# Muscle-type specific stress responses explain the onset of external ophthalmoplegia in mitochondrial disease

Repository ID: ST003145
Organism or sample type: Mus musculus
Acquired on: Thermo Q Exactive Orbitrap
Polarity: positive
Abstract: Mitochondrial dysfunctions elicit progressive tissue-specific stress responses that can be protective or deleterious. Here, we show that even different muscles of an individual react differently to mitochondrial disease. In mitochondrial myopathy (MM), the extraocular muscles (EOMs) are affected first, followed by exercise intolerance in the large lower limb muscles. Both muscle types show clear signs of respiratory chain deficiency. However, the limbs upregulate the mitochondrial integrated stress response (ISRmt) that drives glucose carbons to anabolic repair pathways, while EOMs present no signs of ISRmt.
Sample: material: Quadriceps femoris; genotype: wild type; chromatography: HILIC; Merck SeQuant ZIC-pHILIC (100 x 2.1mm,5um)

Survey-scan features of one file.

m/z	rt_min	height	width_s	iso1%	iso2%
146.980	5.38	2.0e5	46	-	-
144.066	5.38	1.8e5	21	-	-
120.066	5.38	1.7e5	11	-	-
184.118	5.38	1.2e5	16	-	-
279.159	5.38	1.2e5	21	-	-
169.086	5.38	1.1e5	11	-	-
137.081	5.40	9.5e5	5	-	-
421.979	5.40	2.2e5	18	-	-
188.068	5.40	1.2e5	13	-	-
356.007	5.42	4.4e5	21	-	-
72.081	5.42	3.8e5	6	-	-
399.997	5.42	3.0e5	16	-	-
166.098	5.42	1.6e5	20	-	-
166.101	5.42	1.3e5	16	-	-
377.174	5.42	1.2e5	9	-	-
503.075	5.42	1.1e5	13	-	-
332.170	5.42	9.4e4	6	-	-
189.073	5.44	1.3e6	14	-	-
194.085	5.44	1.3e6	20	9	-
397.111	5.44	5.2e5	14	-	-
118.065	5.44	4.3e5	15	-	-
131.049	5.44	4.2e5	16	-	-
190.086	5.44	3.5e5	15	-	-
207.113	5.44	2.6e5	14	-	-
378.015	5.44	2.4e5	16	-	-
78.956	5.44	2.3e5	14	-	-
301.140	5.44	2.3e5	22	-	-
481.093	5.44	1.4e5	14	-	-
404.217	5.44	1.4e5	11	-	-
234.133	5.44	1.1e5	27	-	-
266.016	5.44	1.1e5	14	-	-
316.015	5.46	9.5e5	18	14	-
149.060	5.46	5.2e5	16	-	-
167.084	5.46	4.2e5	15	-	-
188.165	5.46	1.6e5	19	-	-
91.054	5.46	1.5e5	21	-	-
77.038	5.46	1.3e5	16	-	-
186.185	5.46	1.2e5	32	-	-
437.103	5.46	1.2e5	14	-	-
251.077	5.46	9.9e4	15	-	-
239.139	5.48	1.2e6	49	15	-
103.054	5.48	7.0e5	12	-	-
252.125	5.48	6.6e5	23	-	-
261.121	5.48	3.0e5	35	-	-
93.070	5.48	1.9e5	14	-	-
107.049	5.48	1.2e5	18	-	-
243.117	5.50	1.3e6	26	8	-
446.219	5.50	5.5e5	11	26	-
454.120	5.50	4.8e5	12	25	-
476.102	5.50	2.5e5	13	-	-
144.081	5.50	2.4e5	14	-	-
457.005	5.50	1.7e5	15	-	-
183.102	5.50	1.4e5	39	-	-
386.173	5.50	1.3e5	19	-	-
398.114	5.50	1.3e5	12	-	-
321.192	5.50	1.1e5	32	-	-
202.206	5.50	1.0e5	11	-	-
246.134	5.52	3.0e5	19	-	-
445.223	5.52	1.6e5	11	-	-
368.106	5.52	1.5e5	12	-	-
251.129	5.52	1.4e5	23	-	-
190.077	5.52	1.2e5	13	-	-
332.185	5.52	9.8e4	20	-	-
123.079	5.52	9.5e4	21	-	-
311.023	5.53	1.0e6	15	-	-
72.081	5.53	3.5e5	5	-	-
216.067	5.53	2.2e5	18	-	-
157.097	5.53	1.8e5	22	-	-
166.030	5.53	1.8e5	13	-	-
163.112	5.53	1.4e5	22	-	-
193.095	5.53	1.2e5	20	-	-
113.035	5.53	1.2e5	15	-	-
478.146	5.53	1.1e5	8	-	-
227.139	5.55	7.8e5	42	-	-
180.033	5.55	4.4e5	25	-	-
280.144	5.55	3.9e5	18	-	-
297.171	5.55	2.2e5	19	-	-
263.130	5.55	2.0e5	19	-	-
250.051	5.55	2.0e5	19	-	-
200.128	5.55	1.8e5	34	-	-
188.128	5.55	1.5e5	15	-	-
186.093	5.55	1.5e5	18	-	-
243.111	5.55	1.3e5	25	-	-
167.107	5.55	1.1e5	20	-	-
180.102	5.55	9.6e4	14	-	-
302.160	5.57	1.3e5	11	-	-
154.107	5.59	1.7e6	14	6	-
281.140	5.59	1.5e6	19	14	-
101.060	5.59	1.0e6	16	5	-
298.167	5.59	9.2e5	19	-	-
71.049	5.59	8.1e5	16	7	-
160.097	5.59	6.6e5	18	7	-
302.126	5.59	6.5e5	15	-	-
83.049	5.59	6.2e5	14	-	-
373.023	5.59	2.9e5	16	-	-
245.077	5.59	2.0e5	14	-	-
395.005	5.59	2.0e5	16	-	-
329.033	5.59	1.9e5	18	-	-
351.041	5.59	1.9e5	15	-	-
286.077	5.59	1.2e5	29	-	-
